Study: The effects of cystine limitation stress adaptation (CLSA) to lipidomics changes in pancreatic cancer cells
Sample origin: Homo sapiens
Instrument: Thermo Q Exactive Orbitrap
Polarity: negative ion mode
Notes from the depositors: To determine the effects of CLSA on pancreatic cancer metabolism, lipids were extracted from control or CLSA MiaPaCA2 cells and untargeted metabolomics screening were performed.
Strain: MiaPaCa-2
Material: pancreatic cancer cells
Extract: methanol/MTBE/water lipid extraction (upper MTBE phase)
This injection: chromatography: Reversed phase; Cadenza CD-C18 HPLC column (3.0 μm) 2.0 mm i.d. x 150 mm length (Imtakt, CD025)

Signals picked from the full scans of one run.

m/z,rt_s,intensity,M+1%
212.9998,180,7.1e4,-
307.1951,180,7.1e4,-
352.1254,180,6.7e4,-
267.1603,180,6.6e4,-
297.1347,180,5.5e4,-
494.2248,180,5.3e4,-
249.0983,180,5.3e4,-
343.1767,180,5.3e4,-
338.1097,180,5.0e4,-
212.9799,180,5.0e4,-
478.1940,180,4.9e4,-
297.9593,180,4.9e4,-
221.1552,182,4.1e5,16
416.3024,182,8.5e4,-
444.9731,182,7.2e4,-
552.2723,182,7.0e4,-
433.2816,182,6.7e4,-
380.1566,182,6.3e4,-
496.2042,182,6.0e4,-
450.1623,182,5.5e4,-
343.2495,182,5.4e4,-
419.0333,182,4.9e4,-
421.2272,184,3.0e5,19
408.1517,184,1.6e5,-
417.2864,184,9.2e4,-
263.0774,184,8.2e4,-
152.0362,184,7.9e4,-
387.0267,184,7.6e4,-
526.2145,184,7.4e4,-
405.3127,184,6.5e4,-
257.9394,184,5.9e4,-
437.0237,184,5.7e4,-
595.2982,184,5.3e4,-
287.0775,184,5.1e4,-
317.0883,184,5.0e4,-
517.1911,184,4.9e4,-
519.0263,184,4.7e4,-
249.1498,186,2.1e5,-
363.2395,186,1.5e5,-
315.2182,186,1.3e5,-
353.2007,186,8.7e4,-
415.3184,186,7.9e4,-
434.2376,186,7.1e4,-
258.9164,186,6.3e4,-
175.9603,186,6.0e4,-
146.9396,186,5.8e4,-
174.0497,186,5.8e4,-
327.2546,186,5.6e4,-
287.2230,186,5.1e4,-
293.1246,186,5.1e4,-
322.1147,186,5.1e4,-
191.0144,186,4.8e4,-
612.3335,189,2.1e5,35
285.2437,189,8.6e4,-
410.1672,189,5.8e4,-
480.2091,189,5.6e4,-
472.8825,189,5.6e4,-
361.1144,189,5.3e4,-
221.0672,189,5.1e4,-
186.0860,189,4.8e4,-
609.2793,189,4.8e4,-
528.2734,192,1.1e5,-
283.2281,192,9.3e4,-
419.0515,192,9.1e4,-
259.1550,192,5.8e4,-
162.0205,192,5.1e4,-
445.1336,192,4.8e4,-
512.2998,194,4.0e5,28
410.2377,194,8.6e4,-
459.1873,194,7.2e4,-
311.2596,194,6.2e4,-
361.2023,194,5.7e4,-
784.9990,197,3.4e5,38
592.2672,197,1.7e5,-
277.1447,197,1.6e5,-
423.1880,197,1.0e5,-
397.2269,197,9.0e4,-
463.1827,197,7.9e4,-
660.2552,197,7.0e4,-
275.0774,197,6.7e4,-
469.0299,197,6.0e4,-
491.2501,197,5.8e4,-
257.1761,200,2.7e5,-
450.2635,200,2.3e5,-
801.9889,200,1.5e5,-
421.1723,200,8.9e4,-
373.1127,200,7.1e4,-
559.2407,200,7.0e4,-
538.3151,202,5.2e5,21
381.3130,202,3.5e5,-
519.2450,202,1.3e5,-
313.1449,202,1.3e5,-
355.0204,202,1.0e5,-
276.9920,202,9.5e4,-
565.2519,202,9.2e4,-
443.1549,202,8.4e4,-
261.1345,202,8.3e4,-
334.1875,202,8.1e4,-
621.2796,202,8.1e4,-
531.2449,202,7.7e4,-
